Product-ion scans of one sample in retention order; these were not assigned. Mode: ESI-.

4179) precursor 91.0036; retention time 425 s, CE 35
# mz	relative abundance
87.581	0.89
67.311	0.96
66.740	0.80
61.800	0.94
55.795	0.85
55.334	0.90
52.726	1.00

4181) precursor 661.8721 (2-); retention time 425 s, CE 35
# mz	relative abundance
661.867	1.00
652.861	0.02
646.862	0.09
640.359	0.04
639.855	0.33
630.850	0.02
625.351	0.02
624.849	0.21
615.844	0.06
610.345	0.02
609.844	0.21
596.340	0.02
583.344	0.02
539.317	0.14
523.297	0.04
495.329	0.03
411.223	0.02
409.219	0.11
404.731	0.03
271.213	0.02
269.155	0.05
255.145	0.03
240.134	0.04
222.124	0.02
215.150	0.03
211.155	0.04
210.087	0.04
202.119	0.02
173.473	0.03
173.463	0.04
153.066	0.04
145.097	0.26
144.113	0.05
127.051	0.03
113.035	0.02
73.540	0.03

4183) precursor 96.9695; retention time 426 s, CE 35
# mz	relative abundance
79.957	0.93
78.958	1.00

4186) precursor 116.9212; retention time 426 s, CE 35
# mz	relative abundance
100.925	0.03
99.925	1.00
73.029	0.02

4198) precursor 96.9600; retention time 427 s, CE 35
# mz	relative abundance
96.959	1.00
79.957	0.39
78.958	0.39

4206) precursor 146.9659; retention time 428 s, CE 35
# mz	relative abundance
136.919	0.09
105.977	0.08
102.931	0.35
68.948	0.09
61.988	1.00

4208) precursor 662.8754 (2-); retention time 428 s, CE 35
# mz	relative abundance
662.871	1.00
647.862	0.12
647.366	0.07
640.857	0.32
640.356	0.25
639.855	0.03
625.852	0.17
625.350	0.16
616.346	0.04
610.846	0.16
610.345	0.14
540.321	0.07
539.315	0.18
523.295	0.05
411.225	0.04
410.222	0.07
409.219	0.09
271.213	0.04
269.655	0.03
269.156	0.07
255.144	0.03
240.135	0.05
215.150	0.03
212.139	0.04
211.155	0.08
210.087	0.04
202.118	0.03
173.473	0.09
173.463	0.11
153.066	0.07
146.101	0.06
145.097	0.48
144.113	0.09
128.035	0.05
127.051	0.07
113.071	0.03

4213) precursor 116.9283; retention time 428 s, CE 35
# mz	relative abundance
116.928	0.92
100.925	0.03
99.925	1.00

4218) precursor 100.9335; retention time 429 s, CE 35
# mz	relative abundance
81.343	1.00

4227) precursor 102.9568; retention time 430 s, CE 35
# mz	relative abundance
74.137	0.82
60.433	0.93
56.744	1.00
52.536	0.81

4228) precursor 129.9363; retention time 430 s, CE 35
# mz	relative abundance
119.545	0.12
92.927	0.09
88.040	0.26
81.421	0.11
63.145	0.11
61.988	1.00
59.210	0.10

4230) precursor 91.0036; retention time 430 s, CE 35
# mz	relative abundance
82.056	0.85
79.232	0.88
75.075	0.98
74.141	1.00
65.365	0.82
55.020	0.90
50.379	0.73

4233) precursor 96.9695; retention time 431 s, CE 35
# mz	relative abundance
79.957	0.90
78.958	1.00

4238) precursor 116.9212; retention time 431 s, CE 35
# mz	relative abundance
100.925	0.04
99.925	1.00

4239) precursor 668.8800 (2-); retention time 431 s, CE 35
# mz	relative abundance
668.875	1.00
647.362	0.08
646.862	0.65
637.854	0.04
625.352	0.08
624.850	0.48
624.800	0.05
615.841	0.05
609.844	0.27
539.317	0.21
523.297	0.05
495.329	0.05
411.224	0.04
409.218	0.13
404.731	0.04
270.024	0.04
255.144	0.07
240.134	0.07
222.125	0.05
215.150	0.08
211.155	0.05
211.000	0.07
173.471	0.05
173.463	0.07
153.066	0.06
150.041	0.07
145.097	0.43
144.113	0.09
128.034	0.07
127.050	0.05
113.071	0.04
78.958	0.12
74.319	0.05
72.330	0.04
71.647	0.04
61.026	0.04

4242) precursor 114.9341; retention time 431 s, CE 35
# mz	relative abundance
114.933	0.85
109.070	0.07
108.011	0.07
97.931	1.00
83.003	0.07

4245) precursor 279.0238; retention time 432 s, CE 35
# mz	relative abundance
194.045	0.99
150.055	1.00
148.821	0.02
148.812	0.04
107.037	0.24

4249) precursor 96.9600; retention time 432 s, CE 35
# mz	relative abundance
96.959	1.00
79.957	0.36
78.958	0.42

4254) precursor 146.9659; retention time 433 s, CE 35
# mz	relative abundance
113.958	0.06
102.948	0.14
102.937	0.09
102.931	0.22
100.933	0.07
100.925	0.09
61.988	1.00
60.952	0.06

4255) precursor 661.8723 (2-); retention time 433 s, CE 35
# mz	relative abundance
661.867	1.00
653.029	0.04
646.862	0.08
640.354	0.04
639.854	0.37
624.848	0.23
615.841	0.05
609.846	0.17
599.993	0.04
539.316	0.12
523.298	0.05
411.223	0.05
409.217	0.12
374.837	0.04
347.941	0.03
211.155	0.06
210.088	0.04
208.864	0.03
206.642	0.04
206.228	0.04
206.134	0.03
178.710	0.05
173.474	0.07
173.465	0.42
153.066	0.03
145.097	0.28
144.113	0.06
129.350	0.03
126.971	0.04
115.945	0.03
114.954	0.03
76.027	0.03
70.306	0.03
56.098	0.03
51.240	0.03
50.734	0.04

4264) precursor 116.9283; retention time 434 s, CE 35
# mz	relative abundance
116.928	0.95
100.925	0.04
99.925	1.00
73.029	0.02

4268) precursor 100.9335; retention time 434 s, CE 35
# mz	relative abundance
86.958	1.00
82.872	0.92
53.962	0.97

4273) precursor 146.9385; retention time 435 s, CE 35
# mz	relative abundance
143.018	0.07
102.948	0.13
102.931	0.33
100.933	0.09
61.988	1.00
57.067	0.06
51.001	0.07

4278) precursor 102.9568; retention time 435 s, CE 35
# mz	relative abundance
86.956	0.92
67.090	0.85
62.914	1.00
54.040	0.88

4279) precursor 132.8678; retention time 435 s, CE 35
# mz	relative abundance
132.867	0.27
126.005	0.04
125.066	0.04
115.920	1.00
102.931	0.30
100.933	0.65
99.925	0.15
93.010	0.04
91.036	0.03
82.994	0.04
78.958	0.05

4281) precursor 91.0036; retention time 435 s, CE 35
# mz	relative abundance
73.111	0.97
69.482	0.99
66.290	1.00
54.329	0.99
53.795	0.96
50.416	0.97

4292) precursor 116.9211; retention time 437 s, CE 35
# mz	relative abundance
100.925	0.04
99.925	1.00

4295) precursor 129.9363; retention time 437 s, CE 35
# mz	relative abundance
88.040	0.21
61.988	1.00
59.058	0.11
53.893	0.12

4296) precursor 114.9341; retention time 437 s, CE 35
# mz	relative abundance
114.933	0.93
112.080	0.09
97.931	1.00
61.071	0.08
59.008	0.08

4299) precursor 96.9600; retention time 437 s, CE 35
# mz	relative abundance
96.959	1.00
79.957	0.36
78.958	0.45
76.714	0.01
61.246	0.01
52.671	0.01

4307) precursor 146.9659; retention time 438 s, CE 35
# mz	relative abundance
128.163	0.08
122.860	0.07
102.948	0.17
102.937	0.09
102.931	0.24
100.925	0.11
61.988	1.00
61.961	0.07
53.951	0.07

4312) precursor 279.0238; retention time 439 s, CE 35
# mz	relative abundance
257.972	0.02
241.118	0.13
199.912	0.02
197.128	0.07
194.045	1.00
150.055	0.88
132.086	0.02
108.045	0.03
107.037	0.29
53.996	0.02

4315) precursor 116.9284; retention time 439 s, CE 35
# mz	relative abundance
116.928	0.91
100.925	0.03
99.925	1.00

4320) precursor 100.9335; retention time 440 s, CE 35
# mz	relative abundance
86.961	0.86
86.759	0.92
84.553	0.92
75.562	1.00
75.174	0.88
74.330	0.87
70.647	0.85

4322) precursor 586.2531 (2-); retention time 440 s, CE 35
# mz	relative abundance
1030.765	0.03
685.247	0.06
658.438	0.02
586.248	1.00
577.746	0.06
577.296	0.04
577.243	0.62
553.920	0.02
542.734	0.03
540.175	0.03
469.242	0.03
369.176	0.05
341.946	0.02
339.166	0.10
337.187	0.06
295.175	0.03
277.166	0.03
242.149	0.03
224.140	0.06
192.021	0.02
189.749	0.03
181.097	0.09
173.468	0.09
144.024	0.02
129.066	0.28
128.034	0.03
127.051	0.04
113.071	0.06
104.035	0.05
96.959	0.03
96.008	0.04
87.056	0.08
65.641	0.03
65.138	0.03
54.638	0.02
54.609	0.02

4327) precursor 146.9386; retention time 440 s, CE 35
# mz	relative abundance
102.948	0.09
102.937	0.09
102.931	0.33
102.010	0.07
61.988	1.00

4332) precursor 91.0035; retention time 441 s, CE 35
# mz	relative abundance
87.035	0.75
79.976	0.90
68.053	0.95
64.993	0.99
61.029	1.00

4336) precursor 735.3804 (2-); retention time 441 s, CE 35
# mz	relative abundance
735.376	0.98
726.873	0.13
726.370	1.00
717.860	0.09
717.365	0.14
708.851	0.05
702.852	0.02
693.846	0.03
552.302	0.05
534.291	0.31
489.281	0.03
454.301	0.02
394.208	0.03
355.233	0.05
271.104	0.03
253.093	0.03
242.150	0.65
241.093	0.14
223.083	0.04
198.160	0.10
196.145	0.08
184.072	0.05
167.045	0.04
145.097	0.09
128.035	0.06
127.050	0.03
125.035	0.02
114.055	0.05
110.024	0.03
98.024	0.03
96.009	0.03
81.707	0.03
80.707	0.03

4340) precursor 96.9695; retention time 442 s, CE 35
# mz	relative abundance
92.859	0.02
79.957	0.86
78.958	1.00
75.044	0.02
68.922	0.02

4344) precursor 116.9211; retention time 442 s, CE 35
# mz	relative abundance
100.925	0.04
99.925	1.00
73.029	0.02

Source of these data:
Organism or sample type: Homo sapiens
Instrument: Thermo Fusion Tribrid Orbitrap
Study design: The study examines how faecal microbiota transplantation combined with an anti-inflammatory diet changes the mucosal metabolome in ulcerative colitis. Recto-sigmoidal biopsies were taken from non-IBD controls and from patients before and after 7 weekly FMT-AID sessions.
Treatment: before FMT-AID
Clinical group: ulcerative colitis
Material: colon biopsy
Run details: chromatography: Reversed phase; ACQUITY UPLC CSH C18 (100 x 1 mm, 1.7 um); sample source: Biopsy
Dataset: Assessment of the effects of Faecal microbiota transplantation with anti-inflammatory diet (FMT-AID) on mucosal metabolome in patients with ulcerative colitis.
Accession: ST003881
